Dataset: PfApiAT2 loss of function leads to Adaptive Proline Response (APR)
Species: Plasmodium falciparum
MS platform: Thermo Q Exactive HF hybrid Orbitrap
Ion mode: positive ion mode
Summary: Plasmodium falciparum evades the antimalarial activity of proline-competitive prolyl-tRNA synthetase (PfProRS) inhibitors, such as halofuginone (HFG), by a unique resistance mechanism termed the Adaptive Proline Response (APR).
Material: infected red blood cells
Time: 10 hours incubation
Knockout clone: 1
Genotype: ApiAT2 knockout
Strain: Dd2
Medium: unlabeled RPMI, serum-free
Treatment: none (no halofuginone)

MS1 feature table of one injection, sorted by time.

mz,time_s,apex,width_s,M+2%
95.086,147,5.9e5,2,-
197.154,147,2.0e6,3,-
161.132,147,9.6e5,3,-
300.289,147,7.2e5,2,-
215.164,147,5.9e5,2,-
289.248,147,2.8e5,2,-
147.117,147,2.8e5,5,-
207.159,147,1.3e6,5,13
73.065,147,2.9e5,6,-
200.164,148,3.1e6,3,-
301.118,148,1.7e6,12,-
183.138,148,5.3e5,3,-
212.164,149,9.2e5,5,-
230.175,149,3.4e5,4,-
333.144,149,7.4e5,10,-
186.149,149,7.1e5,6,-
630.191,149,3.4e5,14,-
370.331,150,2.7e5,7,-
127.050,151,1.4e6,6,-
198.149,151,6.8e5,6,-
242.211,152,9.4e5,10,-
212.092,153,4.0e5,10,-
130.159,153,7.2e5,11,-
244.227,153,3.4e5,6,-
172.133,154,1.1e6,10,-
155.106,154,5.7e5,15,-
488.358,155,2.7e5,13,-
616.175,156,6.3e5,7,-
130.159,157,8.3e5,3,-
113.035,157,5.8e5,4,-
130.159,158,7.2e5,3,-
113.035,159,7.1e5,2,-
163.148,159,3.2e5,11,-
361.139,161,9.2e5,19,-
181.159,161,6.2e5,11,-
199.169,161,4.9e5,11,-
123.081,161,4.6e5,27,-
108.081,161,7.0e5,17,-
265.003,162,9.1e5,48,-
570.170,162,4.0e5,10,-
